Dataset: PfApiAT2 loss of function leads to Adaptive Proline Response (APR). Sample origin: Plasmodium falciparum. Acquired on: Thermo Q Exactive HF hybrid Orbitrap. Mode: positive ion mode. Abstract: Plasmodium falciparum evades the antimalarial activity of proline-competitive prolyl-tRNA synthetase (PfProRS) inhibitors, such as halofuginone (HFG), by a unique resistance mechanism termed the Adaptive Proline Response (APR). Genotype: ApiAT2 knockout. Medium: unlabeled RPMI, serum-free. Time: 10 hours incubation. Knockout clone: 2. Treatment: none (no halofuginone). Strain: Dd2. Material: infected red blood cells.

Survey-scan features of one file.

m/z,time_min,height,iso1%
106.050,7.82,9.4e5,4
158.922,7.82,8.4e5,-
198.876,7.82,3.9e5,-
165.988,7.82,5.2e5,-
186.213,7.83,3.1e5,-
264.865,7.83,2.8e5,-
144.982,7.84,8.9e5,-
235.092,7.84,5.1e5,-
150.112,7.84,1.2e6,7
188.068,7.84,4.2e5,-
164.128,7.85,1.3e6,8
146.980,7.85,4.2e5,-
212.842,7.85,8.9e5,-
490.269,7.85,3.1e5,25
186.230,7.85,3.0e5,-
548.348,7.86,7.9e5,32
171.005,7.86,3.0e5,-
452.313,7.86,2.8e5,31
760.583,7.86,1.2e6,42
146.165,7.86,9.6e5,-
510.392,7.86,8.8e5,28
496.340,7.86,8.5e5,27
180.904,7.86,8.3e5,-
293.053,7.86,7.0e5,16
124.087,7.86,6.5e5,-
798.540,7.86,6.0e5,45
174.886,7.86,5.9e5,-
83.060,7.86,4.8e5,-
703.574,7.86,3.3e5,-
788.614,7.86,3.3e5,-
758.567,7.86,3.0e5,-
104.107,7.87,1.3e6,-
534.296,7.87,1.1e6,23
196.868,7.87,9.7e5,-
72.081,7.87,7.6e5,-
251.019,7.87,3.0e5,-
158.912,7.87,2.8e5,-
175.108,7.88,2.2e6,9
180.894,7.88,4.6e5,-
186.213,7.88,3.7e5,-
